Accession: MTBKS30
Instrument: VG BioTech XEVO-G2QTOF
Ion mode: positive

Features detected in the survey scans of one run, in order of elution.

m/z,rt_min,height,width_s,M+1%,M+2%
1151.353,5.05,2.4e2,4,-,-
655.167,5.05,1.5e2,4,-,-
761.123,5.05,1.5e2,9,-,-
675.229,5.05,1.3e2,5,-,-
253.180,5.05,1.2e2,5,-,-
491.180,5.07,3.2e2,5,-,-
369.117,5.07,2.2e2,11,-,-
1251.341,5.07,1.8e2,2,-,-
589.320,5.07,1.7e2,7,-,-
439.196,5.07,1.4e2,4,-,-
631.279,5.08,4.4e2,4,-,-
725.377,5.08,4.0e2,5,-,-
648.294,5.08,3.3e2,7,-,-
249.144,5.08,2.1e2,5,-,-
628.156,5.08,2.0e2,7,-,-
459.312,5.08,1.7e2,3,-,-
630.279,5.10,3.8e2,6,-,-
614.196,5.13,4.6e2,6,-,-
630.182,5.13,3.3e2,6,-,-
190.961,5.13,1.2e2,8,-,-
370.170,5.14,2.9e2,6,-,-
237.128,5.14,1.3e2,4,-,-
511.196,5.15,3.8e2,6,-,-
642.194,5.15,2.4e2,10,-,-
644.252,5.15,1.4e2,4,-,-
818.290,5.16,4.4e2,3,-,-
537.218,5.18,2.9e2,5,-,-
649.171,5.18,2.8e2,7,-,-
201.163,5.18,2.6e2,4,-,-
618.281,5.18,2.1e2,4,-,-
177.053,5.18,1.7e2,11,-,-
207.138,5.18,1.6e2,9,-,-
239.129,5.19,3.7e2,3,-,-
621.361,5.19,2.1e2,4,-,-
155.108,5.19,1.8e2,8,-,-
589.149,5.20,4.5e2,10,-,-
645.273,5.21,1.6e2,7,-,-
706.212,5.21,3.0e2,3,-,-
321.244,5.21,2.0e2,5,-,-
492.186,5.21,1.8e2,5,-,-
355.098,5.21,1.4e2,11,-,-
112.017,5.21,1.4e2,14,-,-
669.191,5.21,1.2e2,5,-,-
209.153,5.21,1.2e2,6,-,-
818.253,5.21,1.1e2,6,-,-
439.278,5.22,2.6e2,5,-,-
233.188,5.22,1.4e2,11,-,-
854.455,5.22,1.3e2,11,-,-
153.124,5.22,1.2e2,8,-,-
305.250,5.23,1.7e2,5,-,-
225.148,5.26,1.9e2,7,-,-
307.261,5.26,1.6e2,6,-,-
317.208,5.26,1.6e2,9,-,-
219.175,5.26,1.5e2,8,-,-
449.193,5.28,4.1e2,4,-,-
1039.401,5.28,4.0e2,3,-,-
466.181,5.28,2.7e2,6,-,-
369.120,5.28,2.4e2,8,-,-
287.239,5.28,2.2e2,8,-,-
169.122,5.28,1.3e2,8,-,-
692.245,5.30,4.0e2,5,-,-
692.216,5.30,2.6e2,4,-,-
747.150,5.30,1.5e2,8,-,-
530.215,5.32,2.4e2,11,-,-
291.269,5.32,1.8e2,14,-,-
265.175,5.32,1.7e2,7,-,-
647.120,5.32,1.7e2,6,-,-
552.238,5.33,4.1e2,8,-,-
632.279,5.33,3.1e2,6,-,-
673.210,5.33,2.6e2,6,-,-
749.127,5.33,2.3e2,7,-,-
109.100,5.33,2.0e2,5,-,-
854.427,5.33,1.6e2,6,-,-
484.182,5.33,1.2e2,6,-,-
565.197,5.33,1.1e2,5,-,-
137.096,5.35,3.1e2,7,-,-
738.367,5.35,1.8e2,5,-,-
719.333,5.35,1.6e2,7,-,-
249.146,5.35,1.1e2,9,-,-
646.272,5.36,3.9e2,4,-,-
631.296,5.36,3.5e2,6,-,-
175.148,5.36,2.1e2,12,-,-
662.235,5.36,2.1e2,6,-,-
554.241,5.36,2.0e2,5,-,-
632.204,5.36,1.3e2,6,-,-
95.086,5.36,1.2e2,7,-,-
155.104,5.40,2.2e2,6,-,-
127.037,5.40,1.4e2,4,-,-
515.234,5.40,1.2e2,8,-,-
836.445,5.40,1.2e2,12,-,-
112.017,5.41,2.4e2,4,-,-
145.048,5.41,2.0e2,2,-,-
705.239,5.41,1.9e2,4,-,-
130.966,5.41,1.5e2,7,-,-
158.961,5.42,4.7e2,8,-,-
648.412,5.42,2.7e2,4,-,-
543.185,5.42,2.7e2,2,-,-
527.201,5.42,2.5e2,2,-,-
510.174,5.42,1.8e2,2,-,-
466.256,5.42,1.8e2,5,-,-
